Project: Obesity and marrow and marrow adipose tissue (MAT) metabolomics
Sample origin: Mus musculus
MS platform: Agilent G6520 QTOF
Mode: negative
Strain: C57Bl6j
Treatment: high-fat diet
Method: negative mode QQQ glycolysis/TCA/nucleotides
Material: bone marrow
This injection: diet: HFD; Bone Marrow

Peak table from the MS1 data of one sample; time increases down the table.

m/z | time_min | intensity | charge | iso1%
302.043 | 7.19 | 1.3e3 | - | -
1122.194 | 7.19 | 1.3e3 | - | -
969.303 | 7.20 | 5.8e3 | - | -
768.443 | 7.20 | 4.6e3 | 1 | 72
1114.202 | 7.20 | 3.2e3 | - | -
1119.208 | 7.20 | 3.1e3 | 1 | 71
1087.551 | 7.20 | 2.0e3 | - | -
887.355 | 7.20 | 1.8e3 | - | -
272.004 | 7.20 | 1.4e3 | - | -
886.499 | 7.20 | 1.3e3 | - | -
589.573 | 7.22 | 3.3e3 | - | -
944.318 | 7.22 | 3.1e3 | - | -
762.452 | 7.22 | 2.9e3 | - | -
645.536 | 7.22 | 2.5e3 | - | -
623.545 | 7.22 | 1.9e3 | - | -
975.295 | 7.22 | 1.6e3 | - | -
1152.169 | 7.22 | 1.4e3 | - | -
859.496 | 7.22 | 1.3e3 | - | -
1029.260 | 7.24 | 5.5e3 | - | -
879.370 | 7.24 | 2.9e3 | - | -
849.392 | 7.24 | 1.7e3 | - | -
1070.231 | 7.24 | 1.4e3 | - | -
855.382 | 7.25 | 5.6e3 | - | -
942.321 | 7.25 | 5.1e3 | - | -
617.553 | 7.25 | 4.0e3 | - | -
1175.164 | 7.25 | 2.9e3 | - | -
1092.211 | 7.25 | 2.2e3 | - | -
878.371 | 7.25 | 1.4e3 | - | -
1056.243 | 7.27 | 3.9e3 | - | -
706.490 | 7.27 | 2.4e3 | - | -
860.373 | 7.27 | 1.6e3 | - | -
1006.274 | 7.27 | 1.3e3 | - | -
741.460 | 7.27 | 1.3e3 | - | -
761.456 | 7.27 | 1.3e3 | - | -
382.722 | 7.29 | 5.8e3 | - | -
886.360 | 7.29 | 2.9e3 | - | -
161.994 | 7.29 | 2.9e3 | - | -
1150.170 | 7.29 | 2.8e3 | - | -
1069.564 | 7.29 | 1.6e3 | - | -
629.659 | 7.29 | 1.5e3 | - | -
917.335 | 7.29 | 1.3e3 | - | -
591.570 | 7.30 | 3.4e3 | - | -
733.472 | 7.30 | 2.8e3 | - | -
450.667 | 7.30 | 2.0e3 | - | -
1145.506 | 7.30 | 1.2e3 | - | -
974.294 | 7.32 | 5.7e3 | - | -
390.710 | 7.32 | 2.3e3 | - | -
714.629 | 7.32 | 1.3e3 | - | -
1057.245 | 7.33 | 4.7e3 | - | -
1174.159 | 7.33 | 2.8e3 | - | -
626.539 | 7.33 | 1.8e3 | - | -
709.485 | 7.33 | 1.7e3 | 1 | 60
978.288 | 7.33 | 1.6e3 | - | -
867.483 | 7.33 | 1.3e3 | - | -
395.826 | 7.33 | 1.3e3 | - | -
675.513 | 7.35 | 4.0e3 | - | -
1002.277 | 7.35 | 3.4e3 | - | -
1036.247 | 7.35 | 2.1e3 | - | -
1033.256 | 7.35 | 1.8e3 | - | -
681.504 | 7.37 | 3.4e3 | - | -
1126.196 | 7.37 | 1.9e3 | - | -
918.331 | 7.37 | 1.7e3 | - | -
511.745 | 7.38 | 1.6e3 | - | -
520.269 | 7.40 | 1.8e3 | - | -
888.501 | 7.40 | 1.7e3 | - | -
627.662 | 7.40 | 1.3e3 | - | -
274.793 | 7.42 | 3.1e3 | - | -
1066.230 | 7.42 | 1.5e3 | - | -
496.270 | 7.43 | 2.1e3 | - | -
1179.156 | 7.43 | 1.3e3 | - | -
1147.503 | 7.43 | 1.3e3 | - | -
804.410 | 7.45 | 1.8e3 | - | -
1104.862 | 7.45 | 1.3e3 | - | -
653.524 | 7.48 | 1.6e3 | - | -
189.027 | 7.50 | 3.2e3 | - | -
132.046 | 7.50 | 2.5e3 | - | -
1062.235 | 7.50 | 2.0e3 | - | -
808.404 | 7.52 | 1.2e3 | - | -
210.932 | 7.53 | 1.3e3 | - | -
191.005 | 7.55 | 1.4e3 | - | -
113.036 | 7.62 | 6.2e3 | - | -
810.401 | 7.62 | 1.5e3 | - | -
589.670 | 7.62 | 1.3e3 | - | -
576.566 | 7.63 | 1.3e3 | - | -
155.064 | 7.65 | 2.8e3 | - | -
1113.206 | 7.65 | 1.4e3 | - | -
1126.183 | 7.67 | 1.3e3 | - | -
114.021 | 7.68 | 4.4e3 | - | -
208.934 | 7.70 | 2.5e3 | - | -
232.926 | 7.70 | 1.8e3 | - | -
154.945 | 7.70 | 1.3e3 | - | -
198.955 | 7.72 | 2.2e3 | - | -
214.837 | 7.73 | 1.7e3 | - | -
480.796 | 7.73 | 1.4e3 | - | -
568.582 | 7.75 | 1.9e3 | - | -
258.922 | 7.75 | 1.8e3 | - | -
261.058 | 7.80 | 1.9e3 | - | -
172.958 | 7.80 | 1.8e3 | - | -
812.399 | 7.80 | 1.5e3 | - | -
270.976 | 7.82 | 6.0e3 | - | -
173.093 | 7.82 | 3.3e3 | - | -
383.116 | 7.82 | 1.6e3 | - | -
278.115 | 7.83 | 4.8e3 | - | -
217.118 | 7.83 | 3.8e3 | - | -
244.131 | 7.83 | 2.8e3 | - | -
272.003 | 7.83 | 2.4e3 | - | -
269.980 | 7.83 | 2.3e3 | - | -
357.999 | 7.83 | 1.8e3 | - | -
202.053 | 7.83 | 1.7e3 | - | -
251.105 | 7.83 | 1.5e3 | - | -
221.093 | 7.83 | 1.5e3 | - | -
160.062 | 7.85 | 5.3e3 | - | -
212.022 | 7.85 | 4.8e3 | - | -
838.403 | 7.85 | 4.8e3 | 1 | 38
350.110 | 7.85 | 4.0e3 | - | -
276.065 | 7.85 | 2.5e3 | - | -
468.106 | 7.85 | 2.2e3 | - | -
890.501 | 7.85 | 1.9e3 | - | -
892.498 | 7.85 | 1.7e3 | - | -
88.040 | 7.85 | 1.6e3 | - | -
422.838 | 7.85 | 1.6e3 | - | -
598.710 | 7.85 | 1.6e3 | - | -
596.714 | 7.85 | 1.4e3 | - | -
250.835 | 7.87 | 4.5e3 | - | -
146.047 | 7.87 | 4.1e3 | - | -
129.029 | 7.87 | 3.7e3 | - | -
252.832 | 7.87 | 2.4e3 | - | -
116.035 | 7.87 | 1.9e3 | - | -
256.852 | 7.88 | 6.3e3 | - | -
201.040 | 7.88 | 6.2e3 | - | -
89.025 | 7.88 | 3.8e3 | - | -
314.811 | 7.88 | 3.4e3 | - | -
115.021 | 7.88 | 2.9e3 | - | -
119.035 | 7.88 | 2.3e3 | - | -
302.053 | 7.90 | 5.8e3 | - | -
258.849 | 7.90 | 5.2e3 | - | -
334.084 | 7.90 | 4.9e3 | - | -
193.009 | 7.90 | 4.3e3 | - | -
185.997 | 7.90 | 3.8e3 | - | -
422.773 | 7.90 | 3.0e3 | - | -
296.844 | 7.90 | 2.4e3 | - | -
111.008 | 7.90 | 2.4e3 | - | -
462.258 | 7.90 | 2.2e3 | - | -
298.841 | 7.90 | 1.7e3 | - | -
420.776 | 7.90 | 1.7e3 | - | -
135.037 | 7.90 | 1.5e3 | - | -
462.765 | 7.92 | 3.1e3 | - | -
574.748 | 7.92 | 2.9e3 | - | -
632.709 | 7.92 | 2.2e3 | - | -
461.251 | 7.92 | 2.0e3 | - | -
470.106 | 7.92 | 1.6e3 | - | -
418.068 | 7.93 | 2.9e3 | - | -
150.017 | 7.93 | 2.9e3 | - | -
176.045 | 7.93 | 2.9e3 | - | -
740.676 | 7.93 | 2.1e3 | - | -
296.927 | 7.93 | 2.0e3 | - | -
444.821 | 7.93 | 1.7e3 | - | -
437.073 | 7.93 | 1.4e3 | - | -
402.810 | 7.95 | 2.3e3 | - | -
210.039 | 7.95 | 1.6e3 | - | -
152.997 | 7.96 | 5.9e3 | - | -
720.717 | 7.96 | 2.4e3 | - | -
574.817 | 7.96 | 2.2e3 | - | -
934.629 | 7.96 | 1.8e3 | - | -
992.609 | 7.96 | 1.7e3 | - | -
950.611 | 7.96 | 1.7e3 | - | -
953.612 | 7.96 | 1.6e3 | - | -
954.612 | 7.96 | 1.6e3 | - | -
446.817 | 7.96 | 1.5e3 | - | -
280.896 | 7.98 | 4.0e3 | - | -
402.891 | 7.98 | 3.1e3 | - | -
682.709 | 7.98 | 2.3e3 | - | -
364.896 | 7.98 | 2.3e3 | - | -
494.821 | 7.98 | 2.2e3 | - | -
892.648 | 7.98 | 2.1e3 | - | -
844.651 | 7.98 | 2.1e3 | - | -
900.637 | 7.98 | 1.5e3 | - | -
924.641 | 7.98 | 1.5e3 | - | -
446.896 | 7.98 | 1.5e3 | - | -
378.928 | 7.98 | 1.4e3 | - | -
156.964 | 7.98 | 1.2e3 | - | -
338.936 | 7.98 | 1.2e3 | - | -
468.861 | 8.00 | 3.5e3 | - | -
444.902 | 8.00 | 2.7e3 | - | -
508.855 | 8.00 | 2.2e3 | - | -
634.719 | 8.00 | 1.7e3 | - | -
842.652 | 8.00 | 1.6e3 | - | -
526.895 | 8.00 | 1.6e3 | - | -
908.669 | 8.00 | 1.5e3 | - | -
1110.560 | 8.00 | 1.4e3 | 1 | 93
404.968 | 8.00 | 1.4e3 | - | -
790.676 | 8.00 | 1.4e3 | - | -
280.977 | 8.01 | 3.2e3 | - | -
810.698 | 8.01 | 1.7e3 | - | -
838.666 | 8.01 | 1.6e3 | - | -
848.650 | 8.01 | 1.6e3 | - | -
966.639 | 8.01 | 1.5e3 | - | -
899.632 | 8.01 | 1.5e3 | - | -
552.775 | 8.01 | 1.5e3 | - | -
994.605 | 8.01 | 1.5e3 | - | -
